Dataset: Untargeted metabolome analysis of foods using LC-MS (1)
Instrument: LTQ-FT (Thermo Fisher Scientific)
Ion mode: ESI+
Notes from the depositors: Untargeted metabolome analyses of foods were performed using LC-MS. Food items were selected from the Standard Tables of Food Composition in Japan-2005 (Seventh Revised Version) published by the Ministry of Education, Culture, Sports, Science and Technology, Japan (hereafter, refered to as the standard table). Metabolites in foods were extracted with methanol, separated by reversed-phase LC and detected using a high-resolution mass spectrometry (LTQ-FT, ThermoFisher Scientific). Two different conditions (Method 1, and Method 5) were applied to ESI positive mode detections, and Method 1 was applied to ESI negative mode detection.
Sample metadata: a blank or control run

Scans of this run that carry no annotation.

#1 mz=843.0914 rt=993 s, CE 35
(840.5898 1.00)
(816.7051 0.37)
(802.8162 0.66)

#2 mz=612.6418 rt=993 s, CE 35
(572.9390 1.00)
(284.9839 0.73)
(242.2338 0.66)

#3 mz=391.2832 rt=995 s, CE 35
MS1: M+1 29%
(374.2693 0.10)
(347.1589 0.06)
(325.1050 0.03)
(313.0672 0.04)
(303.9561 0.05)
(279.9706 0.34)
(278.9478 0.25)
(261.8505 0.09)
(261.2182 0.09)
(167.8180 0.23)
(166.9175 0.36)
(149.9038 0.33)
(149.0281 1.00)

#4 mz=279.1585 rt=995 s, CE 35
(243.8200 0.03)
(221.1173 0.06)
(204.7608 1.00)
(166.8615 0.19)
(155.0536 0.03)
(149.0668 0.14)
(134.9929 0.03)

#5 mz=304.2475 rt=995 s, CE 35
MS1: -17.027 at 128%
(287.2257 0.70)
(281.7625 0.04)
(273.9438 0.16)
(263.9307 1.00)
(262.8673 0.53)
(260.1269 0.18)
(259.0976 0.23)
(258.1628 0.13)
(245.9074 0.04)
(234.2020 0.08)
(218.9414 0.08)
(198.8501 0.47)

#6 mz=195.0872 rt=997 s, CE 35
(177.1868 0.05)
(153.8515 0.13)
(151.1430 0.03)
(138.0351 1.00)
(132.9085 0.07)
(88.9233 0.05)

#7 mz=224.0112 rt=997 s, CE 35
(206.9494 0.25)
(203.9671 0.04)
(200.8134 0.08)
(198.1232 0.03)
(193.0071 0.05)
(183.0116 1.00)
(178.1196 0.11)

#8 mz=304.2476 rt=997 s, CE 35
(287.1116 1.00)
(285.3521 0.27)
(280.8282 0.30)
(274.2927 0.08)
(263.8593 0.68)
(262.9700 0.71)
(259.9941 0.21)
(258.8981 0.45)
(257.7173 0.03)
(218.8782 0.11)
(200.1927 0.03)
(199.1770 0.29)

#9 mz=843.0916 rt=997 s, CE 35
(824.6522 1.00)
(368.3740 0.76)

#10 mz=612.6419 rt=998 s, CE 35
(603.7858 0.28)
(595.0385 0.15)
(593.0185 0.44)
(591.6360 0.55)
(578.7606 1.00)
(571.7215 0.39)
(373.2014 0.39)
(356.1698 0.50)
(355.3389 0.24)

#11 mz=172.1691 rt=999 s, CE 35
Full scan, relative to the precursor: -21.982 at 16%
(155.1191 0.03)
(153.9159 0.22)
(130.8970 1.00)
(125.9368 0.05)
(75.0966 0.03)

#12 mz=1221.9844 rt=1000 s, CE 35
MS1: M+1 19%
(1091.2053 0.30)
(1090.1715 1.00)
(991.1107 0.31)
(990.1072 0.48)
(978.9507 0.04)
(977.9976 0.34)
(890.1797 0.10)
(879.1562 0.04)
(878.0570 0.10)
(778.1046 0.05)
(766.2067 0.11)
(666.3947 0.06)
(646.3142 0.04)
(469.2822 0.04)

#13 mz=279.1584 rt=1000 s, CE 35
(260.9727 0.07)
(257.8026 0.04)
(252.1461 0.03)
(251.0796 0.02)
(250.1909 0.02)
(237.2121 0.03)
(223.0393 0.04)
(204.8818 1.00)
(167.0248 0.10)
(148.9955 0.27)
(135.1041 0.03)
(122.9948 0.03)

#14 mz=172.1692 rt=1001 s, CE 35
(155.0439 0.10)
(153.9310 0.28)
(130.9257 1.00)
(126.0101 0.03)
(113.0085 0.09)
(70.9731 0.04)

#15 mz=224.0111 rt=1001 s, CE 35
(208.1456 0.03)
(206.9916 0.59)
(200.8435 0.06)
(182.9407 1.00)
(177.9508 0.04)
(166.0948 0.02)
(140.0901 0.02)

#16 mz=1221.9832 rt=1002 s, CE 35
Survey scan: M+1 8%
(1091.0426 0.12)
(1090.1731 1.00)
(1089.5535 0.12)
(991.1014 0.09)
(990.0072 0.52)
(979.0392 0.06)
(978.0076 0.10)
(958.1350 0.07)
(890.1151 0.22)
(879.2080 0.05)
(878.0039 0.12)
(857.7126 0.03)
(778.1446 0.05)
(758.3400 0.05)

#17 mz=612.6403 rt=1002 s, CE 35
(595.4566 0.14)
(594.7654 0.22)
(584.0509 0.49)
(571.6375 0.65)
(532.1618 0.48)
(470.5357 1.00)
(358.2647 0.11)

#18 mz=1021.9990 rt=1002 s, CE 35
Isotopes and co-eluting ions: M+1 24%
(1003.5854 0.04)
(990.3145 0.06)
(891.4586 0.05)
(890.2043 1.00)
(789.8967 0.10)
(779.1228 0.09)
(777.9418 0.13)
(678.1993 0.13)
(667.0468 0.03)
(666.0864 0.03)
(554.3036 0.05)

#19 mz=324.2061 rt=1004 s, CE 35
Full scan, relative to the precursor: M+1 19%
(268.1318 1.00)
(212.1237 0.03)

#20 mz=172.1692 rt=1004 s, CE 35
(155.2568 0.06)
(154.1339 0.07)
(148.8464 0.03)
(130.8997 1.00)
(126.2154 0.03)

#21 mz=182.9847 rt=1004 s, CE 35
(141.8133 1.00)

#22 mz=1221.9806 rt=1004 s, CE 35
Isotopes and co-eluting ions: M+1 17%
(1091.1182 0.23)
(1090.1277 1.00)
(1070.0144 0.03)
(991.0748 0.14)
(990.0320 0.48)
(978.2261 0.11)
(891.0593 0.05)
(890.0961 0.14)
(878.0411 0.10)
(858.1503 0.06)
(778.8904 0.03)
(777.9634 0.09)
(757.8635 0.04)
(646.3779 0.06)

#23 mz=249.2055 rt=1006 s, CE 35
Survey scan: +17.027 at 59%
(230.9907 0.07)
(221.7417 0.02)
(208.8693 0.03)
(205.2009 0.02)
(193.0695 0.04)
(191.1658 0.04)
(175.0919 0.04)
(172.9413 1.00)
(165.0541 0.05)
(116.9816 0.12)
(114.8559 0.23)
(100.8650 0.06)

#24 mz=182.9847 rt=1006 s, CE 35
(141.8384 1.00)

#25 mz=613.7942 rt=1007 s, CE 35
(582.6582 1.00)
(570.6414 0.74)
(567.4490 0.38)
(559.0757 0.25)
(393.3767 0.27)

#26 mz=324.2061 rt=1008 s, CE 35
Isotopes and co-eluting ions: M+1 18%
(268.2178 1.00)
(212.0880 0.04)

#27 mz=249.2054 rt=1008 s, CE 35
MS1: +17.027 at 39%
(231.0766 0.13)
(213.2704 0.02)
(202.9461 0.05)
(190.9361 0.04)
(175.0535 0.14)
(173.0480 1.00)
(158.8516 0.02)
(114.9464 0.31)

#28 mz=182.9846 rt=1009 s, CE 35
(159.6945 0.02)
(141.9089 1.00)

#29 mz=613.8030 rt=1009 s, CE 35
(572.8558 1.00)
(572.1572 0.53)
(509.2011 0.24)
(323.9672 0.40)

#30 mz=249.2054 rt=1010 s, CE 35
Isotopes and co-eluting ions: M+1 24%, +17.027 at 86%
(230.9844 0.09)
(206.9708 0.05)
(202.9249 0.08)
(174.9287 0.20)
(172.8837 1.00)
(117.0181 0.07)

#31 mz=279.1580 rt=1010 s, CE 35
(204.8134 1.00)
(167.0048 0.19)
(149.0008 0.24)

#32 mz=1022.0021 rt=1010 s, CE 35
(890.1676 1.00)
(789.8638 0.46)
(686.5195 0.27)

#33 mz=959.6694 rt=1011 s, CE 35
(291.2890 1.00)

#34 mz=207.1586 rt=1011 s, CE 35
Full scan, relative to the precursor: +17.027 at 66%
(205.0838 0.03)
(189.1412 0.06)
(169.2115 0.02)
(165.8887 0.07)
(165.0372 0.03)
(161.0132 0.17)
(151.0150 1.00)
(148.0273 0.05)
(144.9996 0.23)
(132.9696 0.43)

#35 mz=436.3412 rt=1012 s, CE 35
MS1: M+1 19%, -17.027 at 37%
(412.8869 0.03)
(395.0570 0.03)
(391.0381 1.00)
(378.2624 0.03)
(279.0750 0.06)

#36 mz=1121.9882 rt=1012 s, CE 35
(1096.5947 0.03)
(991.4807 0.04)
(990.1122 1.00)
(891.0732 0.04)
(890.0298 0.22)
(879.0999 0.05)
(878.1042 0.29)
(870.3025 0.02)
(790.0320 0.07)
(779.1580 0.05)
(778.0163 0.09)
(765.6087 0.04)
(646.1751 0.02)
(567.0951 0.02)

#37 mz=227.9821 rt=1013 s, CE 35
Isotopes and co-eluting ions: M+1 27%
(186.8344 1.00)
(149.1649 0.03)

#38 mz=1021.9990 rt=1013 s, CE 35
(891.1023 0.45)
(890.1356 1.00)
(869.9291 0.04)
(790.0176 0.08)
(779.3391 0.07)
(778.1526 0.65)
(758.0445 0.05)
(678.2448 0.05)
(658.0298 0.03)
(636.5195 0.05)
(566.0710 0.11)
(555.0565 0.04)
(546.0950 0.04)
(455.0309 0.11)

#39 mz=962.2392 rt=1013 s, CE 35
(962.3528 1.00)

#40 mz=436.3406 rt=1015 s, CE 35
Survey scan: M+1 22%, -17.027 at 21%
(422.4065 0.05)
(421.4523 0.02)
(414.6951 0.04)
(412.7361 0.06)
(395.1174 0.08)
(391.0841 1.00)
(377.3340 0.05)
(367.0109 0.03)
(167.2115 0.06)
(149.1225 0.05)

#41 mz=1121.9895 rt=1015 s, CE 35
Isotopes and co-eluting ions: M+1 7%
(1090.1953 0.06)
(991.2001 0.11)
(990.2087 1.00)
(890.0564 0.39)
(879.0438 0.12)
(878.0184 0.31)
(789.9565 0.06)
(778.9794 0.23)
(778.0117 0.10)
(766.2420 0.06)
(757.9086 0.05)
(667.9281 0.06)
(659.0266 0.06)
(657.9807 0.08)

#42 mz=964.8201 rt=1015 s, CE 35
(495.0331 1.00)

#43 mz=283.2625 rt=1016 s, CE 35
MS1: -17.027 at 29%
(266.3000 0.03)
(265.1982 1.00)
(247.1804 0.45)
(241.2033 0.12)
(199.0042 0.07)
(190.1869 0.05)
(169.2133 0.09)
(167.1022 0.04)
(162.9641 0.05)
(152.9248 0.05)
(136.9784 0.04)
(135.0457 0.11)
(94.9273 0.05)
(93.0708 0.04)

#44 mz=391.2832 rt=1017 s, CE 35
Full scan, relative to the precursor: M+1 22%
(371.9148 0.18)
(364.8120 0.08)
(352.1399 0.03)
(351.2683 0.03)
(308.7396 0.13)
(279.9051 0.17)
(279.0000 0.25)
(258.9635 0.04)
(167.8435 0.17)
(166.9526 0.32)
(150.0172 0.51)
(148.8819 1.00)

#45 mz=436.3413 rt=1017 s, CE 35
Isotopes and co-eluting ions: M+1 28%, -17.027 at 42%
(391.0200 1.00)
(278.8017 0.09)

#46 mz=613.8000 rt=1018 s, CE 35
(604.9507 0.51)
(541.2782 0.07)
(358.3434 1.00)
(333.9290 0.34)

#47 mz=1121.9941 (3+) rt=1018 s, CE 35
(1999.3090 0.29)
(1993.6161 0.21)
(1992.4703 1.00)
(1986.4437 0.04)
(1981.7097 0.02)
(1974.7410 0.03)
(1963.6439 0.02)
(1948.6539 0.03)
(1940.6355 0.02)
(1909.2496 0.03)
(1868.4425 0.03)
(990.1320 0.13)
(890.2170 0.04)
(878.1038 0.03)

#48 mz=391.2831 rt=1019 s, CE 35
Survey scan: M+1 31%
(374.2080 0.12)
(362.9582 0.12)
(350.8177 0.17)
(346.9757 0.19)
(345.8795 0.03)
(299.9813 0.11)
(279.9929 0.75)
(278.7720 0.28)
(252.0089 0.04)
(174.8778 0.03)
(166.9763 0.50)
(149.9998 0.31)
(148.9632 1.00)

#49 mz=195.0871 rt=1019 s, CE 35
(177.1396 0.06)
(167.1060 0.02)
(151.8454 0.03)
(150.8932 0.03)
(138.0861 1.00)
(132.8385 0.05)

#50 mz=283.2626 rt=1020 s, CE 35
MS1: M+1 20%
(265.2679 1.00)
(247.2878 0.39)
(240.9177 0.18)
(225.1103 0.11)
(213.0326 0.06)
(181.1431 0.09)
(177.0443 0.13)
(170.9741 0.09)
(169.0135 0.09)
(149.1862 0.07)
(141.1778 0.07)
(137.0734 0.06)
(128.9902 0.12)
(106.9529 0.08)

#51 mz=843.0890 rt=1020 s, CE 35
(794.6102 0.78)
(325.3730 1.00)
(259.1961 0.14)

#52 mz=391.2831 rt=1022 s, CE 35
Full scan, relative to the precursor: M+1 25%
(373.8275 0.16)
(350.9831 0.30)
(347.7685 0.07)
(279.8397 0.10)
(279.1975 1.00)
(150.1607 0.57)
(149.0349 0.48)
(138.8914 0.56)

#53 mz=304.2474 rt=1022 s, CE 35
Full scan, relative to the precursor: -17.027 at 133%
(286.9135 0.52)
(285.7768 0.06)
(280.7384 0.26)
(277.1889 0.03)
(263.8670 0.30)
(262.8432 1.00)
(258.7206 0.18)
(247.9739 0.04)
(246.0386 0.02)
(240.0617 0.03)
(228.0274 0.03)

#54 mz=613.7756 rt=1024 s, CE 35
(592.8760 1.00)

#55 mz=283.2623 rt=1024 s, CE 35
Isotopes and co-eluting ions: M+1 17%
(265.1524 1.00)
(247.1490 0.51)
(241.8087 0.19)
(240.9589 0.12)
(213.1624 0.08)
(199.1305 0.07)
(177.0676 0.08)
(166.1354 0.03)
(160.8947 0.03)
(151.1057 0.05)
(148.9126 0.08)
(134.8258 0.09)
(96.9061 0.03)
(95.0931 0.03)

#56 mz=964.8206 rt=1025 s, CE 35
(526.2013 1.00)

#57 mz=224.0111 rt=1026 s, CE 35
(208.2356 0.21)
(207.1134 0.35)
(206.1105 0.10)
(203.9718 0.03)
(200.9138 0.11)
(182.9376 1.00)
(168.0870 0.02)
(108.8687 0.02)

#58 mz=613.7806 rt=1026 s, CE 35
(605.7772 0.21)
(591.2019 1.00)
(355.9576 0.18)

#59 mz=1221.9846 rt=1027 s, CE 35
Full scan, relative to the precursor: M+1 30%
(1108.1963 0.14)
(1090.7954 0.15)
(1090.0438 1.00)
(1070.0740 0.05)
(991.0521 0.09)
(990.0735 0.27)
(980.5358 0.10)
(978.8307 0.06)
(977.9496 0.23)
(890.0665 0.06)
(879.1089 0.14)
(878.2941 0.15)
(865.9358 0.07)
(667.6659 0.12)

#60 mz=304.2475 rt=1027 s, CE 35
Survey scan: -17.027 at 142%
(287.3285 0.66)
(277.1383 0.30)
(264.0308 0.33)
(262.7256 0.83)
(262.0569 1.00)
(259.0276 0.86)
(257.9001 0.60)
(199.0921 0.76)
